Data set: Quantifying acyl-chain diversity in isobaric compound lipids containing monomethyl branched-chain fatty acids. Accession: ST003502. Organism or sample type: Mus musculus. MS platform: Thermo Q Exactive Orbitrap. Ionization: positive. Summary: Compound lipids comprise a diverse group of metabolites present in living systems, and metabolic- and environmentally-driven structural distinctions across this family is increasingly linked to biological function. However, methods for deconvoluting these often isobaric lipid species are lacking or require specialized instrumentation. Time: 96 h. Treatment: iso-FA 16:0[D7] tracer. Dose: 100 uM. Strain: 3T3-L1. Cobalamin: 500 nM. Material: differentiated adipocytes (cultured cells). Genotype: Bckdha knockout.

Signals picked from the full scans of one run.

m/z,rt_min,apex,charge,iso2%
752.5213,17.48,3.5e5,1,18
822.7533,17.53,9.0e5,1,-
848.7695,17.53,8.1e5,1,-
820.7382,17.53,7.5e5,1,-
850.7844,17.53,6.9e5,1,-
836.7689,17.53,4.5e5,1,-
876.8012,17.53,3.8e5,1,-
834.7541,17.53,3.6e5,1,-
846.7537,17.53,3.6e5,1,-
862.7850,17.53,3.1e5,1,-
794.7223,17.53,3.0e5,-,-
822.7538,17.60,5.1e5,1,-
820.7381,17.60,4.8e5,1,-
848.7695,17.60,4.2e5,1,-
850.7841,17.60,4.0e5,1,-
822.7534,17.62,4.6e5,-,-
848.7695,17.62,4.3e5,1,-
850.7841,17.62,4.2e5,1,-
820.7378,17.62,3.7e5,-,-
800.5194,17.64,7.0e5,1,16
728.5217,17.65,7.0e5,1,12
556.5293,17.65,3.5e5,1,-
401.4111,17.67,1.2e6,1,4
822.7535,17.75,4.7e5,1,-
848.7695,17.75,4.4e5,1,-
850.7847,17.75,3.9e5,1,27
820.7377,17.75,3.7e5,1,-
469.3283,17.76,1.8e6,-,-
859.6053,17.76,4.5e5,-,-
717.5537,17.80,6.7e5,1,11
425.3619,17.82,3.0e5,-,-
486.4512,17.82,2.9e5,-,-
427.3778,17.83,3.5e6,1,5
472.4354,17.83,2.3e6,1,5
315.2525,17.83,5.5e5,-,-
449.3598,17.83,1.2e6,-,-
500.4666,17.83,3.1e5,1,-
822.7534,17.84,6.3e5,1,-
850.7843,17.84,5.4e5,1,-
848.7697,17.84,5.3e5,1,-
820.7384,17.84,5.2e5,1,-
876.8011,17.84,3.2e5,-,-
836.7687,17.84,3.0e5,1,-
444.4041,17.85,4.6e5,-,-
534.4513,17.86,4.1e5,1,-
547.4717,17.87,3.4e5,-,-
520.4355,17.88,4.6e5,1,-
548.4666,17.90,3.0e5,-,-
493.4074,17.91,1.3e6,-,-
470.3316,17.91,5.2e5,-,-
780.4544,17.91,4.2e5,1,17
736.4906,17.91,2.6e6,-,-
758.4725,17.91,7.6e5,1,12
711.5656,17.92,8.4e5,1,11
737.4938,17.93,1.2e6,1,-
822.7531,17.94,1.4e6,1,-
848.7691,17.94,1.2e6,1,-
820.7381,17.94,1.1e6,1,-
850.7841,17.94,1.1e6,1,25
836.7691,17.94,6.6e5,1,-
834.7535,17.94,5.3e5,1,-
808.7376,17.94,5.0e5,1,-
876.7998,17.94,4.9e5,1,-
846.7538,17.94,4.6e5,1,-
864.8000,17.94,4.4e5,1,29
862.7840,17.94,4.2e5,1,-
818.7219,17.94,3.9e5,1,-
794.7223,17.94,3.8e5,-,-
878.8150,17.94,3.7e5,1,-
874.7850,17.94,3.1e5,1,-
728.5217,17.95,3.4e5,-,-
435.3215,17.97,9.9e5,-,-
506.4200,18.00,5.0e5,-,-
678.5061,18.02,6.5e5,1,10
822.7531,18.02,4.4e5,1,-
850.7848,18.02,3.4e5,1,-
848.7691,18.02,3.0e5,1,-
512.5033,18.03,2.4e6,1,7
697.5249,18.04,1.1e6,1,-
597.4873,18.05,2.9e5,-,-
826.5352,18.06,5.4e5,1,20
804.5519,18.08,3.6e6,1,13
429.3722,18.08,3.9e5,1,-
776.5188,18.08,3.5e5,-,-
339.2889,18.09,5.6e5,1,-
311.2576,18.14,4.6e5,1,-
822.7535,18.14,2.9e5,1,-
794.4914,18.15,3.0e5,1,-
726.5041,18.17,1.9e6,1,11
925.2702,18.17,3.6e5,-,-
926.2684,18.18,3.6e5,1,29
791.5276,18.19,4.3e5,1,-
924.2692,18.19,4.2e5,-,-
739.5133,18.20,3.4e5,1,27
754.5328,18.24,3.1e6,1,13
759.5625,18.24,9.2e5,-,-
810.4783,18.24,5.0e5,-,-
1453.0712,18.24,3.1e5,1,47
1460.0683,18.27,2.2e6,1,40
768.4928,18.27,1.4e6,1,15
820.5069,18.27,1.2e6,1,13
1117.2839,18.27,5.0e5,2,-
1482.0504,18.27,1.1e6,1,60
753.0206,18.27,7.9e5,1,-
760.5672,18.27,3.2e5,-,-
1153.7195,18.28,4.8e5,1,38
1175.7009,18.29,3.3e5,1,35
830.5691,18.31,6.0e5,1,24
1510.0844,18.31,3.8e5,1,50
700.5717,18.31,2.9e5,-,-
802.5349,18.35,3.5e6,-,-
818.5094,18.35,3.8e5,1,-
870.5231,18.35,3.0e5,1,-
712.4907,18.36,5.4e5,1,-
784.4883,18.37,8.9e5,1,13
699.5664,18.37,3.0e5,-,-
461.3621,18.41,6.0e5,1,-
809.5789,18.42,1.2e6,1,12
608.4646,18.44,5.1e5,1,8
720.4959,18.46,3.3e5,1,-
531.4074,18.49,7.5e5,1,-
677.5587,18.50,3.2e5,1,-
725.5818,18.51,5.0e5,1,-
778.5351,18.52,2.6e6,1,-
732.4546,18.53,9.7e5,1,11
695.5347,18.54,3.0e5,1,-
710.4726,18.55,3.6e6,1,-
850.7842,18.55,3.4e5,1,-
822.7532,18.55,3.3e5,1,-
848.7696,18.55,3.2e5,1,-
820.7378,18.55,2.9e5,1,-
547.4718,18.56,7.5e5,-,-
481.4724,18.56,5.3e5,1,-
692.5219,18.59,1.1e6,1,12
782.4710,18.59,3.7e5,1,-
711.5403,18.61,1.8e6,1,11
760.4882,18.61,1.8e6,1,-
704.5221,18.61,4.7e5,1,11
703.5740,18.64,6.0e5,1,10
818.5089,18.64,5.2e5,1,-
870.5227,18.64,2.9e5,1,-
575.5029,18.65,1.3e6,1,9
828.5506,18.67,1.6e6,1,14
764.5229,18.67,6.0e5,1,-
1194.8179,18.68,2.1e6,1,33
720.6247,18.68,1.8e6,1,11
1199.7734,18.68,3.9e5,1,32
599.5030,18.69,3.5e6,1,11
881.5145,18.69,8.5e5,1,14
859.5324,18.69,7.9e5,1,17
1222.8483,18.69,6.7e5,1,38
876.5590,18.69,4.9e5,1,20
741.5197,18.69,4.1e5,1,-
738.5419,18.71,4.3e5,1,17
625.5185,18.74,3.6e6,1,11
907.5303,18.74,1.0e6,1,17
885.5485,18.74,9.3e5,1,15
929.5127,18.74,3.0e5,1,19
768.5539,18.75,1.1e6,1,13
902.5749,18.75,6.8e5,1,-
741.5515,18.77,1.6e6,1,10
766.5337,18.77,8.9e5,1,-
714.5069,18.78,2.4e6,1,11
687.5583,18.78,1.0e6,1,-
736.4888,18.78,4.8e5,1,-
714.5421,18.78,4.0e5,1,-
673.5426,18.80,8.2e5,1,12
586.4379,18.80,7.5e5,1,9
998.2886,18.80,4.0e5,1,94
813.6128,18.81,3.6e6,1,15
835.5944,18.81,7.0e5,1,16
549.4875,18.81,5.8e5,1,-
765.5620,18.81,3.7e5,-,-
763.5971,18.83,1.7e6,1,12
536.1649,18.83,4.0e5,1,26
785.5783,18.83,3.6e5,1,9
746.5112,18.85,5.0e5,1,19
735.5635,18.89,3.0e6,1,10
760.4871,18.89,1.1e6,1,13
771.6020,18.89,9.6e5,1,-
782.4700,18.89,3.4e5,1,-
732.6004,18.92,2.1e6,1,8
786.5041,18.92,6.9e5,1,14
712.5762,18.92,4.6e5,-,-
767.5754,18.94,4.5e5,1,-
745.5851,18.94,3.8e5,-,-
730.5381,18.95,1.8e6,1,-
708.5117,18.95,3.6e5,1,-
794.5672,18.97,8.7e5,1,18
768.6214,18.97,6.5e5,1,-
694.4959,18.97,3.8e5,1,-
607.3900,18.97,3.3e5,1,-
828.5501,18.98,2.4e6,1,24
777.5520,18.98,1.1e6,1,-
1500.1685,18.98,9.6e5,1,44
770.5675,18.98,8.0e5,-,-
762.0786,18.98,5.5e5,-,-
745.6331,18.98,4.5e5,-,-
760.5730,18.98,3.4e5,-,-
1478.1869,19.00,3.0e6,1,39
